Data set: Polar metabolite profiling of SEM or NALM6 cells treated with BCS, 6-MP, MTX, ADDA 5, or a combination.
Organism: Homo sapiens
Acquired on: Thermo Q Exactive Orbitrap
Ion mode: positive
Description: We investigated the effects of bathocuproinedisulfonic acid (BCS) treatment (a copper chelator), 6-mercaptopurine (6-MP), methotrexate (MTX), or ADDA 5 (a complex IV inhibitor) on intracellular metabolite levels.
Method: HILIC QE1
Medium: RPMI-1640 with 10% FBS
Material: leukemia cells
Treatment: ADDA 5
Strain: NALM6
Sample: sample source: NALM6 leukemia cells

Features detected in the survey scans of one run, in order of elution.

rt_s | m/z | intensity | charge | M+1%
452 | 305.097 | 5.4e5 | - | -
452 | 143.045 | 4.9e5 | - | -
452 | 258.219 | 4.6e5 | - | -
452 | 314.107 | 4.0e5 | - | -
452 | 287.043 | 3.6e5 | - | -
452 | 258.087 | 2.5e5 | - | -
452 | 115.050 | 2.3e5 | - | -
452 | 257.996 | 2.2e5 | - | -
452 | 300.069 | 2.1e5 | - | -
452 | 350.107 | 2.0e5 | - | -
452 | 393.102 | 1.9e5 | - | -
452 | 384.093 | 1.8e5 | - | -
452 | 365.118 | 1.6e5 | - | -
452 | 344.041 | 1.5e5 | - | -
452 | 301.052 | 1.5e5 | - | -
452 | 181.049 | 1.4e5 | - | -
452 | 224.076 | 1.3e5 | - | -
452 | 243.049 | 1.2e5 | - | -
452 | 315.068 | 1.1e5 | - | -
453 | 285.046 | 6.9e5 | - | -
453 | 132.081 | 6.4e5 | - | -
453 | 499.055 | 5.3e5 | - | -
453 | 432.143 | 3.7e5 | - | -
453 | 135.095 | 3.6e5 | - | -
453 | 283.049 | 3.3e5 | - | -
453 | 204.063 | 2.0e5 | - | -
453 | 82.052 | 1.8e5 | - | -
453 | 86.096 | 1.5e5 | - | -
453 | 91.724 | 1.2e5 | - | -
455 | 132.080 | 6.0e5 | - | -
455 | 159.076 | 5.8e5 | - | -
455 | 355.067 | 3.7e5 | - | -
455 | 372.093 | 3.1e5 | - | -
455 | 258.136 | 3.0e5 | - | -
455 | 358.114 | 2.8e5 | - | -
455 | 121.039 | 2.2e5 | - | -
455 | 256.103 | 1.9e5 | - | -
455 | 98.984 | 1.8e5 | - | -
455 | 363.069 | 1.7e5 | - | -
455 | 141.029 | 1.5e5 | - | -
457 | 123.079 | 4.9e5 | - | -
457 | 124.124 | 2.6e5 | - | -
460 | 129.065 | 3.6e5 | - | -
460 | 141.999 | 3.2e5 | - | -
460 | 361.086 | 1.3e5 | - | -
460 | 122.084 | 7.6e4 | - | -
461 | 284.106 | 3.0e5 | - | -
461 | 174.127 | 1.7e5 | - | -
461 | 322.124 | 1.3e5 | - | -
461 | 403.097 | 1.3e5 | - | -
461 | 102.091 | 1.2e5 | - | -
461 | 124.100 | 9.1e4 | - | -
461 | 414.059 | 9.1e4 | - | -
461 | 151.096 | 8.5e4 | - | -
463 | 334.124 | 2.2e5 | - | -
463 | 433.108 | 1.7e5 | - | -
463 | 247.087 | 1.2e5 | - | -
463 | 417.113 | 1.2e5 | - | -
463 | 236.124 | 9.5e4 | - | -
463 | 182.190 | 7.7e4 | - | -
465 | 367.038 | 7.9e5 | - | -
465 | 113.034 | 5.3e5 | - | -
465 | 430.108 | 2.7e5 | - | -
465 | 228.110 | 2.4e5 | - | -
465 | 223.092 | 2.1e5 | - | -
465 | 349.073 | 1.9e5 | - | -
465 | 279.090 | 1.9e5 | - | -
465 | 249.119 | 1.6e5 | - | -
465 | 164.055 | 1.2e5 | - | -
465 | 141.138 | 1.1e5 | - | -
465 | 260.185 | 1.0e5 | - | -
465 | 391.086 | 1.0e5 | - | -
465 | 178.159 | 1.0e5 | - | -
465 | 159.157 | 9.7e4 | - | -
465 | 383.012 | 9.3e4 | - | -
466 | 390.059 | 2.4e5 | - | -
466 | 344.058 | 1.3e5 | - | -
466 | 227.102 | 6.6e4 | - | -
468 | 411.049 | 1.7e5 | - | -
468 | 202.108 | 1.2e5 | - | -
468 | 445.382 | 1.1e5 | - | -
468 | 436.222 | 1.1e5 | - | -
468 | 525.280 | 9.9e4 | - | -
468 | 159.149 | 7.3e4 | - | -
470 | 518.256 | 6.5e5 | 1 | 38
470 | 419.081 | 4.6e5 | - | -
470 | 438.220 | 3.8e5 | 1 | 44
470 | 189.196 | 3.7e5 | - | -
470 | 506.256 | 3.5e5 | - | -
470 | 410.373 | 1.9e5 | - | -
470 | 379.086 | 1.8e5 | - | -
470 | 428.384 | 1.7e5 | - | -
470 | 378.169 | 1.6e5 | - | -
470 | 237.195 | 1.1e5 | - | -
470 | 290.268 | 9.9e4 | - | -
470 | 152.047 | 8.8e4 | - | -
470 | 161.082 | 7.9e4 | - | -
470 | 90.091 | 7.8e4 | - | -
471 | 124.082 | 6.3e5 | - | -
471 | 337.134 | 1.5e5 | - | -
